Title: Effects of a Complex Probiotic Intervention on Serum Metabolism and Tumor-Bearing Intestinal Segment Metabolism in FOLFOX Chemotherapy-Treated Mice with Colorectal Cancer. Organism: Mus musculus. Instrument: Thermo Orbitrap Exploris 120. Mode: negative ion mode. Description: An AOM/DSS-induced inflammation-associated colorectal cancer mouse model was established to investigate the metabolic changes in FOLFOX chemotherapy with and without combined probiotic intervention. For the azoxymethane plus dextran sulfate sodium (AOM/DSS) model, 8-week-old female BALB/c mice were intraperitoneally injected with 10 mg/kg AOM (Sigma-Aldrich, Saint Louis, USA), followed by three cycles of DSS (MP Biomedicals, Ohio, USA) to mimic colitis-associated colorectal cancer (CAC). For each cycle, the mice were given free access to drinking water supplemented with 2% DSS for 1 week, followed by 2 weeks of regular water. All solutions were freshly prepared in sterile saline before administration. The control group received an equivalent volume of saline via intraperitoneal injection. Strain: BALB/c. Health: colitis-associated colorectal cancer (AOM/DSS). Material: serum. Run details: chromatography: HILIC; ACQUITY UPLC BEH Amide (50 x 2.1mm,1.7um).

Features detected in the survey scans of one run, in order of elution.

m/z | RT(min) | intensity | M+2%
465.302 | 0.67 | 3.2e5 | -
607.456 | 0.67 | 3.2e5 | -
304.235 | 0.67 | 3.2e5 | -
249.024 | 0.67 | 3.1e5 | -
231.159 | 0.67 | 3.0e5 | -
159.102 | 0.68 | 1.7e6 | -
994.619 | 0.68 | 1.5e6 | -
461.310 | 0.68 | 1.5e6 | -
511.253 | 0.68 | 1.4e6 | -
555.271 | 0.68 | 1.1e6 | -
513.270 | 0.68 | 8.9e5 | -
223.045 | 0.68 | 8.1e5 | -
910.597 | 0.68 | 7.7e5 | -
195.050 | 0.68 | 7.0e5 | -
970.612 | 0.68 | 6.7e5 | -
527.284 | 0.68 | 6.3e5 | -
132.074 | 0.68 | 6.0e5 | -
505.279 | 0.68 | 5.9e5 | -
327.217 | 0.68 | 5.8e5 | -
162.055 | 0.68 | 4.6e5 | -
496.245 | 0.68 | 4.3e5 | -
105.019 | 0.68 | 3.8e5 | -
83.013 | 0.68 | 3.6e5 | -
427.196 | 0.68 | 3.6e5 | -
377.232 | 0.68 | 3.5e5 | -
250.093 | 0.68 | 3.3e5 | -
146.045 | 0.68 | 3.0e5 | -
471.346 | 0.68 | 2.9e5 | -
734.473 | 0.68 | 2.8e5 | -
154.036 | 0.68 | 2.7e5 | -
206.012 | 0.68 | 2.3e5 | -
369.299 | 0.69 | 1.5e6 | -
299.076 | 0.69 | 1.5e6 | -
119.976 | 0.69 | 1.5e6 | -
984.624 | 0.69 | 1.4e6 | 41
914.549 | 0.69 | 1.2e6 | -
281.050 | 0.69 | 1.1e6 | -
962.630 | 0.69 | 1.1e6 | 45
531.271 | 0.69 | 9.5e5 | -
186.055 | 0.69 | 7.8e5 | -
942.578 | 0.69 | 6.9e5 | -
245.117 | 0.69 | 6.2e5 | -
159.029 | 0.69 | 5.8e5 | -
296.061 | 0.69 | 5.0e5 | -
335.133 | 0.69 | 4.9e5 | -
665.388 | 0.69 | 4.5e5 | -
874.574 | 0.69 | 4.5e5 | -
423.164 | 0.69 | 4.4e5 | -
789.503 | 0.69 | 4.2e5 | -
455.263 | 0.69 | 4.1e5 | -
507.306 | 0.69 | 4.0e5 | -
265.040 | 0.69 | 3.7e5 | -
483.306 | 0.69 | 3.4e5 | -
1012.655 | 0.69 | 3.3e5 | -
337.149 | 0.69 | 3.2e5 | -
205.034 | 0.69 | 3.2e5 | -
762.580 | 0.69 | 3.1e5 | -
144.045 | 0.69 | 3.1e5 | -
960.611 | 0.69 | 3.0e5 | -
958.595 | 0.69 | 2.6e5 | -
263.043 | 0.70 | 1.4e6 | -
228.027 | 0.70 | 1.2e6 | -
290.062 | 0.70 | 7.8e5 | -
331.077 | 0.70 | 4.3e5 | -
229.143 | 0.70 | 4.1e5 | -
567.315 | 0.70 | 3.6e5 | -
568.312 | 0.70 | 2.8e5 | -
236.078 | 0.70 | 2.5e5 | -
187.133 | 0.71 | 1.5e6 | -
270.170 | 0.71 | 7.3e5 | -
926.609 | 0.71 | 7.0e5 | -
185.017 | 0.71 | 6.9e5 | -
247.133 | 0.71 | 5.7e5 | -
403.159 | 0.71 | 5.7e5 | -
425.180 | 0.71 | 4.4e5 | -
435.222 | 0.71 | 4.0e5 | -
794.538 | 0.71 | 3.5e5 | -
365.180 | 0.71 | 2.9e5 | -
229.043 | 0.71 | 2.2e5 | -
217.061 | 0.71 | 2.2e5 | -
88.004 | 0.71 | 2.2e5 | -
97.040 | 0.71 | 2.1e5 | -
199.169 | 0.71 | 1.8e5 | -
172.957 | 0.73 | 7.9e5 | -
191.072 | 0.73 | 7.3e5 | -
277.073 | 0.73 | 5.4e5 | -
871.686 | 0.73 | 5.0e5 | -
901.541 | 0.73 | 4.5e5 | -
250.967 | 0.73 | 3.7e5 | -
232.924 | 0.73 | 3.6e5 | -
367.284 | 0.73 | 2.6e5 | -
91.040 | 0.73 | 2.3e5 | -
314.983 | 0.73 | 2.2e5 | -
103.956 | 0.73 | 2.0e5 | -
237.006 | 0.73 | 1.9e5 | -
297.242 | 0.73 | 1.7e5 | -
255.159 | 0.74 | 1.4e6 | -
91.055 | 0.74 | 9.8e5 | -
151.061 | 0.74 | 5.7e5 | -
135.045 | 0.74 | 5.5e5 | -
267.071 | 0.74 | 4.3e5 | -
321.136 | 0.74 | 3.7e5 | -
535.303 | 0.74 | 2.4e5 | -
894.617 | 0.74 | 2.2e5 | -
361.235 | 0.74 | 1.9e5 | -
471.222 | 0.74 | 1.6e5 | -
313.092 | 0.75 | 1.2e6 | -
97.004 | 0.75 | 7.9e5 | -
172.036 | 0.75 | 7.5e5 | -
972.602 | 0.75 | 5.0e5 | -
511.303 | 0.75 | 2.9e5 | -
139.026 | 0.75 | 2.4e5 | -
831.501 | 0.75 | 2.2e5 | -
309.118 | 0.75 | 2.2e5 | -
974.613 | 0.75 | 2.1e5 | -
114.936 | 0.75 | 1.9e5 | -
179.055 | 0.75 | 1.7e5 | -
447.204 | 0.75 | 1.5e5 | -
239.059 | 0.75 | 1.4e5 | -
183.015 | 0.76 | 6.9e5 | -
215.041 | 0.76 | 3.6e5 | -
315.082 | 0.76 | 2.7e5 | -
231.077 | 0.76 | 1.7e5 | -
183.006 | 0.76 | 1.0e5 | -
173.118 | 0.77 | 3.5e5 | -
355.284 | 0.77 | 2.3e5 | -
325.039 | 0.77 | 1.6e5 | -
133.050 | 0.77 | 1.3e5 | -
858.581 | 0.77 | 1.3e5 | -
954.605 | 0.77 | 1.1e5 | -
116.934 | 0.77 | 1.1e5 | -
211.133 | 0.78 | 7.0e5 | -
281.138 | 0.78 | 3.4e5 | -
875.615 | 0.78 | 2.8e5 | -
926.564 | 0.78 | 2.8e5 | -
537.287 | 0.78 | 2.3e5 | -
389.180 | 0.78 | 2.2e5 | -
217.047 | 0.78 | 2.0e5 | -
253.055 | 0.78 | 1.7e5 | -
850.598 | 0.78 | 1.3e5 | -
118.992 | 0.78 | 1.2e5 | -
751.440 | 0.79 | 3.8e5 | -
778.533 | 0.79 | 2.2e5 | -
93.841 | 0.79 | 1.6e5 | -
861.546 | 0.79 | 1.6e5 | -
245.042 | 0.79 | 1.6e5 | -
256.049 | 0.79 | 1.3e5 | -
188.034 | 0.79 | 1.1e5 | -
218.045 | 0.80 | 9.2e5 | -
483.271 | 0.80 | 5.4e5 | -
784.520 | 0.80 | 1.7e5 | -
453.175 | 0.80 | 1.5e5 | -
759.515 | 0.80 | 1.3e5 | -
761.529 | 0.80 | 1.3e5 | -
315.216 | 0.81 | 6.9e5 | -
868.563 | 0.81 | 6.3e5 | -
896.598 | 0.81 | 5.5e5 | 22
870.578 | 0.81 | 4.9e5 | -
184.985 | 0.81 | 4.7e5 | -
207.059 | 0.81 | 3.6e5 | -
892.563 | 0.81 | 2.7e5 | -
894.576 | 0.81 | 1.8e5 | -
157.050 | 0.81 | 1.8e5 | -
271.154 | 0.81 | 1.7e5 | -
93.034 | 0.81 | 1.6e5 | -
137.035 | 0.81 | 1.6e5 | -
445.294 | 0.81 | 1.6e5 | -
881.518 | 0.81 | 1.4e5 | -
383.206 | 0.81 | 1.4e5 | -
956.578 | 0.81 | 1.4e5 | -
608.285 | 0.81 | 1.3e5 | -
930.556 | 0.81 | 1.2e5 | -
252.071 | 0.81 | 1.2e5 | -
833.567 | 0.81 | 8.5e4 | -
397.013 | 0.82 | 2.7e5 | -
171.052 | 0.82 | 2.5e5 | -
954.561 | 0.82 | 1.9e5 | -
860.532 | 0.82 | 1.9e5 | -
173.986 | 0.82 | 1.5e5 | -
1044.574 | 0.82 | 1.5e5 | -
412.987 | 0.82 | 1.5e5 | -
371.993 | 0.82 | 1.4e5 | -
347.185 | 0.82 | 1.3e5 | -
741.507 | 0.82 | 1.0e5 | -
205.043 | 0.82 | 1.0e5 | -
313.201 | 0.82 | 1.0e5 | -
479.263 | 0.82 | 8.9e4 | -
239.091 | 0.84 | 8.0e5 | -
417.139 | 0.84 | 4.2e5 | -
127.001 | 0.84 | 4.1e5 | -
386.080 | 0.84 | 2.7e5 | -
375.181 | 0.84 | 2.5e5 | -
278.050 | 0.84 | 2.0e5 | -
153.055 | 0.84 | 1.9e5 | -
221.081 | 0.84 | 1.8e5 | -
363.250 | 0.84 | 1.8e5 | -
165.019 | 0.84 | 1.5e5 | -
96.020 | 0.84 | 1.3e5 | -
432.149 | 0.84 | 1.1e5 | -
253.030 | 0.84 | 1.0e5 | -
867.549 | 0.84 | 1.0e5 | -
929.545 | 0.84 | 9.7e4 | -
184.051 | 0.84 | 9.1e4 | -
112.015 | 0.85 | 1.4e6 | -
341.268 | 0.85 | 1.4e6 | -
339.253 | 0.85 | 1.2e6 | -
266.059 | 0.85 | 1.1e6 | -
187.046 | 0.85 | 6.4e5 | -
359.188 | 0.85 | 5.3e5 | -
155.020 | 0.85 | 5.2e5 | -
171.986 | 0.85 | 5.2e5 | -
135.066 | 0.85 | 2.7e5 | -
430.207 | 0.85 | 2.7e5 | -
432.223 | 0.85 | 2.5e5 | -
297.044 | 0.85 | 1.9e5 | -
545.258 | 0.85 | 1.7e5 | -
431.209 | 0.85 | 1.6e5 | -
467.372 | 0.85 | 1.3e5 | -
445.206 | 0.85 | 1.1e5 | -
254.014 | 0.85 | 1.1e5 | -
165.040 | 0.85 | 8.1e4 | -
367.211 | 0.86 | 1.6e6 | -
255.046 | 0.86 | 1.6e6 | -
173.118 | 0.86 | 1.3e6 | -
353.232 | 0.86 | 5.0e5 | -
195.087 | 0.86 | 3.5e5 | -
143.071 | 0.86 | 3.3e5 | -
300.986 | 0.86 | 2.7e5 | -
834.581 | 0.86 | 2.6e5 | -
187.959 | 0.86 | 2.4e5 | -
351.165 | 0.86 | 1.7e5 | -
250.056 | 0.86 | 1.7e5 | -
465.357 | 0.86 | 1.6e5 | -
595.492 | 0.86 | 1.5e5 | -
641.088 | 0.86 | 1.5e5 | -
219.048 | 0.86 | 1.5e5 | -
970.538 | 0.86 | 1.3e5 | -
144.967 | 0.86 | 1.3e5 | -
327.180 | 0.86 | 1.3e5 | -
489.356 | 0.86 | 1.2e5 | -
279.082 | 0.86 | 1.1e5 | -
886.614 | 0.86 | 1.1e5 | -
146.024 | 0.86 | 9.9e4 | -
169.011 | 0.87 | 1.6e6 | -
212.980 | 0.87 | 1.3e6 | -
174.055 | 0.87 | 7.1e5 | -
329.232 | 0.87 | 6.5e5 | -
325.237 | 0.87 | 4.6e5 | -
227.091 | 0.87 | 4.0e5 | -
228.159 | 0.87 | 3.8e5 | -
327.253 | 0.87 | 3.0e5 | -
307.004 | 0.87 | 2.4e5 | -
899.681 | 0.87 | 2.2e5 | -
235.045 | 0.87 | 2.0e5 | -
753.454 | 0.87 | 2.0e5 | -
170.996 | 0.87 | 1.8e5 | -
295.066 | 0.87 | 1.6e5 | -
183.102 | 0.87 | 9.0e4 | -
190.050 | 0.87 | 8.9e4 | -
257.175 | 0.88 | 1.4e6 | -
240.035 | 0.88 | 1.4e6 | -
272.992 | 0.88 | 4.1e5 | -
345.092 | 0.88 | 1.6e5 | -
324.064 | 0.88 | 1.4e5 | -
344.959 | 0.88 | 1.2e5 | -
322.977 | 0.88 | 1.2e5 | -
112.051 | 0.88 | 1.2e5 | -
117.055 | 0.89 | 9.4e5 | -
200.128 | 0.89 | 7.8e5 | -
244.997 | 0.89 | 6.1e5 | -
389.107 | 0.89 | 5.7e5 | -
257.077 | 0.89 | 1.8e5 | -
117.928 | 0.89 | 1.7e5 | -
365.088 | 0.89 | 1.7e5 | -
287.185 | 0.89 | 1.6e5 | -
149.944 | 0.89 | 1.1e5 | -
143.034 | 0.89 | 1.0e5 | -
301.092 | 0.90 | 7.9e5 | -
361.113 | 0.90 | 7.5e5 | -
259.190 | 0.90 | 7.2e5 | -
417.025 | 0.90 | 2.3e5 | -
395.169 | 0.90 | 1.7e5 | -
364.088 | 0.90 | 1.6e5 | -
229.019 | 0.90 | 1.3e5 | -
617.271 | 0.91 | 4.9e5 | -
162.982 | 0.91 | 1.4e5 | -
411.009 | 0.91 | 1.3e5 | -
297.152 | 0.91 | 1.2e5 | -
483.910 | 0.91 | 1.2e5 | -
199.169 | 0.91 | 1.1e5 | -
281.013 | 0.91 | 1.1e5 | -
116.928 | 0.92 | 1.4e6 | -
191.019 | 0.92 | 1.3e6 | -
569.331 | 0.92 | 1.0e6 | -
323.002 | 0.92 | 8.2e5 | -
139.001 | 0.92 | 4.6e5 | -
479.299 | 0.92 | 4.3e5 | -
121.999 | 0.92 | 4.2e5 | -
287.961 | 0.92 | 2.5e5 | -
339.199 | 0.92 | 2.3e5 | -
194.045 | 0.92 | 2.0e5 | -
857.091 | 0.92 | 1.8e5 | -
407.980 | 0.92 | 1.5e5 | -
490.983 | 0.92 | 1.5e5 | -
611.304 | 0.92 | 1.5e5 | -
233.154 | 0.92 | 1.4e5 | -
390.088 | 0.92 | 1.4e5 | -
521.031 | 0.92 | 1.3e5 | -
389.031 | 0.92 | 1.3e5 | -
683.099 | 0.92 | 1.3e5 | -
718.308 | 0.92 | 1.1e5 | -
518.002 | 0.94 | 1.5e6 | 9
982.621 | 0.94 | 1.5e6 | 29
669.019 | 0.94 | 9.4e5 | 18
297.982 | 0.94 | 8.7e5 | -
502.028 | 0.94 | 8.2e5 | -
543.022 | 0.94 | 5.5e5 | -
527.048 | 0.94 | 4.5e5 | -
980.604 | 0.94 | 3.2e5 | -
1006.620 | 0.94 | 3.1e5 | -
930.592 | 0.94 | 2.7e5 | -
127.014 | 0.94 | 2.5e5 | -
753.996 | 0.94 | 2.4e5 | -
1002.589 | 0.94 | 2.3e5 | -
487.270 | 0.94 | 2.2e5 | -
294.929 | 0.94 | 2.2e5 | -
254.989 | 0.94 | 2.1e5 | -
383.014 | 0.94 | 1.7e5 | -
114.936 | 0.94 | 1.6e5 | -
1174.610 | 0.94 | 1.5e5 | -
334.081 | 0.94 | 1.4e5 | -
517.255 | 0.94 | 1.4e5 | -
456.990 | 0.94 | 1.4e5 | -
440.060 | 0.94 | 1.3e5 | -
766.506 | 0.94 | 1.2e5 | -
377.052 | 0.94 | 1.0e5 | -
974.016 | 0.94 | 1.0e5 | -
76.970 | 0.94 | 8.8e4 | -
533.976 | 0.95 | 6.2e5 | -
285.963 | 0.95 | 4.5e5 | -
281.088 | 0.95 | 4.3e5 | -
978.589 | 0.95 | 4.2e5 | -
186.987 | 0.95 | 3.0e5 | -
873.065 | 0.95 | 2.8e5 | -
738.022 | 0.95 | 2.5e5 | -
889.039 | 0.95 | 2.4e5 | -
902.544 | 0.95 | 2.3e5 | -
577.372 | 0.95 | 2.2e5 | -
331.248 | 0.95 | 2.2e5 | -
1009.704 | 0.95 | 2.1e5 | -
602.979 | 0.95 | 2.0e5 | -
390.954 | 0.95 | 1.8e5 | -
296.955 | 0.95 | 1.6e5 | -
355.019 | 0.95 | 1.4e5 | -
296.926 | 0.95 | 1.4e5 | -
172.040 | 0.95 | 1.2e5 | -
358.006 | 0.95 | 1.1e5 | -
116.035 | 0.95 | 9.5e4 | -
248.972 | 0.95 | 9.4e4 | -
374.980 | 0.95 | 9.2e4 | -
270.963 | 0.95 | 8.3e4 | -
279.033 | 0.96 | 7.4e5 | -
164.056 | 0.96 | 2.0e5 | -
378.083 | 0.96 | 1.9e5 | -
179.996 | 0.96 | 1.4e5 | -
375.077 | 0.96 | 1.4e5 | -
128.046 | 0.96 | 1.3e5 | -
82.954 | 0.96 | 1.2e5 | -
515.027 | 0.96 | 1.2e5 | -
535.974 | 0.96 | 1.2e5 | -
417.320 | 0.96 | 1.1e5 | -
111.008 | 0.96 | 9.8e4 | -
124.040 | 0.96 | 9.3e4 | -
392.005 | 0.96 | 8.8e4 | -
407.006 | 0.96 | 8.8e4 | -
326.186 | 0.96 | 7.6e4 | -
192.051 | 0.97 | 2.4e5 | -
618.953 | 0.97 | 2.0e5 | -
373.113 | 0.97 | 1.9e5 | -
382.959 | 0.97 | 1.8e5 | -
295.007 | 0.97 | 1.4e5 | -
314.063 | 0.97 | 1.2e5 | -
344.984 | 0.97 | 1.1e5 | -
422.980 | 0.97 | 1.1e5 | -
296.984 | 0.97 | 1.1e5 | -
499.054 | 0.97 | 1.1e5 | -
722.510 | 0.97 | 1.1e5 | -
892.608 | 0.97 | 1.1e5 | -
130.022 | 0.97 | 1.1e5 | -
593.271 | 0.97 | 1.1e5 | -
116.071 | 0.97 | 9.7e4 | -
136.991 | 0.97 | 9.7e4 | -
186.055 | 0.97 | 9.6e4 | -
290.142 | 0.98 | 4.3e5 | -
205.159 | 0.98 | 3.2e5 | -
424.086 | 0.98 | 2.4e5 | -
578.376 | 0.98 | 1.0e5 | -
128.035 | 0.98 | 1.0e5 | -
173.986 | 0.98 | 9.4e4 | -
201.132 | 0.98 | 9.1e4 | -
